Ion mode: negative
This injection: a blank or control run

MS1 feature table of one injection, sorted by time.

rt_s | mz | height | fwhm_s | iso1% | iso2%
135 | 216.015 | 9.9e4 | 24 | - | -
135 | 150.054 | 7.6e4 | 30 | - | -
138 | 113.023 | 1.3e5 | 71 | - | -
138 | 143.008 | 1.2e5 | 34 | - | -
138 | 271.227 | 8.0e4 | 12 | - | -
140 | 250.036 | 1.3e5 | 59 | - | -
140 | 236.031 | 1.1e5 | 40 | - | -
140 | 155.992 | 1.1e5 | 93 | - | -
142 | 352.040 | 1.6e5 | 79 | - | -
142 | 268.010 | 9.2e4 | 13 | - | -
144 | 199.036 | 1.2e5 | 24 | - | -
144 | 155.045 | 1.1e5 | 28 | - | -
144 | 238.046 | 1.0e5 | 28 | - | -
144 | 112.002 | 8.8e4 | 12 | - | -
144 | 211.036 | 8.6e4 | 28 | - | -
144 | 205.159 | 7.2e4 | 24 | - | -
146 | 293.053 | 1.3e5 | 61 | - | -
146 | 303.037 | 1.2e5 | 24 | - | -
146 | 228.204 | 1.1e5 | 70 | - | -
146 | 306.036 | 1.1e5 | 22 | - | -
146 | 312.026 | 8.9e4 | 20 | - | -
148 | 297.242 | 1.6e5 | 14 | - | -
148 | 193.025 | 1.4e5 | 32 | - | -
148 | 235.120 | 1.3e5 | 32 | - | -
148 | 146.017 | 1.2e5 | 129 | - | -
148 | 248.031 | 1.2e5 | 37 | - | -
148 | 319.021 | 8.8e4 | 14 | - | -
148 | 235.009 | 8.2e4 | 18 | - | -
150 | 226.985 | 1.5e5 | 26 | - | -
150 | 186.996 | 1.3e5 | 30 | - | -
150 | 296.031 | 1.2e5 | 57 | - | -
150 | 277.183 | 9.8e4 | 12 | - | -
150 | 141.091 | 9.5e4 | 33 | - | -
150 | 225.043 | 9.4e4 | 17 | - | -
150 | 177.012 | 8.1e4 | 13 | - | -
154 | 266.031 | 1.6e5 | 36 | - | -
154 | 168.030 | 1.5e5 | 164 | - | -
154 | 178.024 | 1.4e5 | 13 | - | -
154 | 239.139 | 8.8e4 | 14 | - | -
154 | 96.976 | 8.5e4 | 12 | - | -
